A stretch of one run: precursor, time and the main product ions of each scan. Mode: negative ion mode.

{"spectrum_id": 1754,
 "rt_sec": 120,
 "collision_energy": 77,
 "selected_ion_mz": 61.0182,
 "msms": [[61.0181, 1000], [47.9523, 6]]}

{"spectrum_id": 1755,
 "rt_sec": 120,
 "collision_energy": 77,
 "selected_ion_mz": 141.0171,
 "msms": [[59.0139, 1000]]}

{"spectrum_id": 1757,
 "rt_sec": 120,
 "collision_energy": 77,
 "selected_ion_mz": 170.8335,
 "msms": [[170.8333, 1000], [105.0738, 191], [103.9859, 189], [40.9770, 196]]}

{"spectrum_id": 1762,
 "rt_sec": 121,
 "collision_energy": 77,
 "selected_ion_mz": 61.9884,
 "msms": [[61.9885, 1000], [45.9935, 69]]}

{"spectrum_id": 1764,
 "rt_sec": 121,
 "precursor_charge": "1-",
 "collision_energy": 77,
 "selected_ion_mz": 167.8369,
 "msms": [[167.8369, 170], [132.8681, 1000]]}

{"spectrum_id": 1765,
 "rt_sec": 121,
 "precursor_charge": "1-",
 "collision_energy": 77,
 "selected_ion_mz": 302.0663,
 "msms": [[198.7471, 789], [180.6812, 843], [146.4165, 810], [143.6310, 871], [110.1354, 1000], [108.3722, 774], [105.9558, 887], [68.2869, 986], [67.5656, 824], [64.3321, 788], [53.1441, 766], [52.8066, 690], [50.6659, 847], [50.4674, 842]]}

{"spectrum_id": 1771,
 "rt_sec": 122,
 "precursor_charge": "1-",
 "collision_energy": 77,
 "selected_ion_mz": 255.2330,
 "msms": [[255.2331, 1000]]}

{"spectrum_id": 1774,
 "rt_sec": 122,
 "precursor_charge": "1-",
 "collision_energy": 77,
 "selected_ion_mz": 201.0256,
 "msms": [[145.9993, 96], [118.0873, 84], [98.3150, 83], [76.5090, 70], [59.0139, 1000], [51.5321, 74]]}

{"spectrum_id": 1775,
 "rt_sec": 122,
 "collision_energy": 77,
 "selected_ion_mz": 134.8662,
 "msms": [[134.8657, 1000], [99.9260, 45], [63.9996, 10], [62.0791, 11]]}

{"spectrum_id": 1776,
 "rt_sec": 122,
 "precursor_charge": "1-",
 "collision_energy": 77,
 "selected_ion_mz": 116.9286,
 "msms": [[116.9287, 1000], [103.4575, 32], [99.9259, 334], [60.7324, 32]]}

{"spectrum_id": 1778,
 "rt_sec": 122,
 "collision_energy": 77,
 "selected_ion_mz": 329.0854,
 "msms": [[282.9873, 1000], [150.1203, 889], [72.8182, 797], [61.2705, 833], [58.8688, 842], [54.8052, 792], [53.8001, 898]]}

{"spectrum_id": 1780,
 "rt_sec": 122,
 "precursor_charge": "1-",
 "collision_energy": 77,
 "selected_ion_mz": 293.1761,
 "msms": [[293.1783, 49], [274.8814, 44], [236.1054, 612], [221.1548, 1000], [220.1469, 474], [192.1159, 62], [96.9603, 36], [71.0141, 58]]}

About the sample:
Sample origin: Escherichia coli
Acquired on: Thermo Orbitrap Exploris 240
Material: bacterial cell pellet
Time: 2 h
Strain: clinical isolate
Treatment: untreated growth control
Run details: timepoint: 2h; sample source: E coli bacteria medium supernatant
Study: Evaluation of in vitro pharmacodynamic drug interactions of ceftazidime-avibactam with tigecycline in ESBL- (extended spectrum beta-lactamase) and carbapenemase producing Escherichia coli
